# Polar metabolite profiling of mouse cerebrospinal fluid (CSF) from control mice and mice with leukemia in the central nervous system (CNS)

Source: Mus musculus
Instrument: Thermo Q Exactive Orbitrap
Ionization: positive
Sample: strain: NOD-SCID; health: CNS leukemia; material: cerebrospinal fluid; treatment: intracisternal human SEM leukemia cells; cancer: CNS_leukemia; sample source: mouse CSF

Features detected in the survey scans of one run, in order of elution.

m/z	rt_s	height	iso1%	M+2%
571.848	1039	1.2e6	-	-
448.849	1039	1.1e6	-	-
762.763	1039	1.1e6	-	-
603.819	1039	1.0e6	-	-
699.794	1039	8.8e5	56	-
959.755	1039	8.7e5	-	-
888.740	1039	8.3e5	-	-
834.285	1039	7.8e5	-	-
700.765	1039	7.4e5	-	-
812.302	1039	7.3e5	-	-
781.301	1039	7.1e5	72	-
678.780	1039	5.2e5	-	-
708.311	1039	5.1e5	-	-
805.758	1039	4.9e5	-	-
795.737	1039	4.8e5	-	-
930.726	1039	4.3e5	-	-
413.265	1039	4.2e5	-	-
528.855	1039	3.9e5	-	-
686.328	1039	3.6e5	73	-
359.895	1039	3.4e5	-	-
235.014	1039	3.4e5	-	-
144.065	1039	3.2e5	-	-
334.864	1039	3.2e5	-	-
316.906	1039	3.2e5	-	-
70.316	1039	3.0e5	-	-
275.032	1039	2.9e5	-	-
169.004	1039	1.9e5	-	-
866.759	1041	1.8e6	-	-
729.791	1041	1.7e6	-	-
234.929	1041	1.3e6	-	-
615.812	1041	1.0e6	-	-
793.764	1041	9.9e5	-	-
274.924	1041	9.1e5	-	-
770.311	1041	8.2e5	-	-
104.008	1041	6.8e5	-	-
697.319	1041	6.7e5	-	-
207.074	1041	6.3e5	-	-
773.754	1041	6.1e5	-	-
846.745	1041	6.0e5	-	-
718.832	1041	5.5e5	-	-
918.266	1041	5.4e5	-	-
695.848	1041	5.3e5	-	-
938.275	1041	5.0e5	-	-
550.868	1041	4.6e5	-	-
731.761	1041	4.1e5	-	-
814.274	1041	4.0e5	-	-
357.908	1041	3.9e5	-	-
857.737	1041	2.8e5	-	-
84.532	1041	1.9e5	-	-
718.800	1042	2.1e6	17	-
749.800	1042	2.1e6	-	-
855.764	1042	1.8e6	-	-
886.763	1042	1.8e6	-	-
687.800	1042	1.6e6	-	-
382.878	1042	1.5e6	-	-
917.765	1042	1.5e6	-	-
319.902	1042	1.5e6	-	-
128.915	1042	1.5e6	-	-
526.830	1042	1.4e6	-	-
897.755	1042	1.3e6	-	-
157.083	1042	1.2e6	-	-
709.781	1042	1.2e6	-	-
488.841	1042	1.1e6	-	-
519.837	1042	9.5e5	-	-
464.855	1042	9.0e5	-	-
907.275	1042	8.1e5	108	-
678.768	1042	8.0e5	-	-
761.794	1042	5.9e5	51	-
236.933	1042	5.1e5	-	-
921.709	1042	4.4e5	-	-
677.310	1042	4.0e5	-	-
941.718	1042	3.7e5	-	-
448.862	1042	3.6e5	-	-
253.931	1042	2.8e5	-	-
82.088	1042	2.5e5	-	-
100.752	1042	1.9e5	-	-
954.682	1044	1.8e6	-	-
813.773	1044	1.7e6	-	-
932.701	1044	1.6e6	-	-
398.884	1044	1.5e6	-	-
656.800	1044	1.3e6	-	-
234.905	1044	1.3e6	-	-
169.980	1044	1.3e6	-	-
487.867	1044	1.2e6	-	-
824.764	1044	1.2e6	-	-
554.812	1044	1.0e6	-	-
509.849	1044	9.7e5	-	-
711.754	1044	8.7e5	-	-
889.744	1044	8.3e5	-	-
426.867	1044	7.6e5	-	-
408.868	1044	6.3e5	-	-
466.841	1044	6.2e5	-	-
876.274	1044	6.0e5	-	-
739.311	1044	5.7e5	-	-
730.292	1044	4.8e5	-	-
572.804	1044	4.5e5	-	-
234.901	1044	4.5e5	-	-
689.773	1044	4.3e5	-	-
836.257	1044	4.3e5	-	-
128.940	1044	4.2e5	-	-
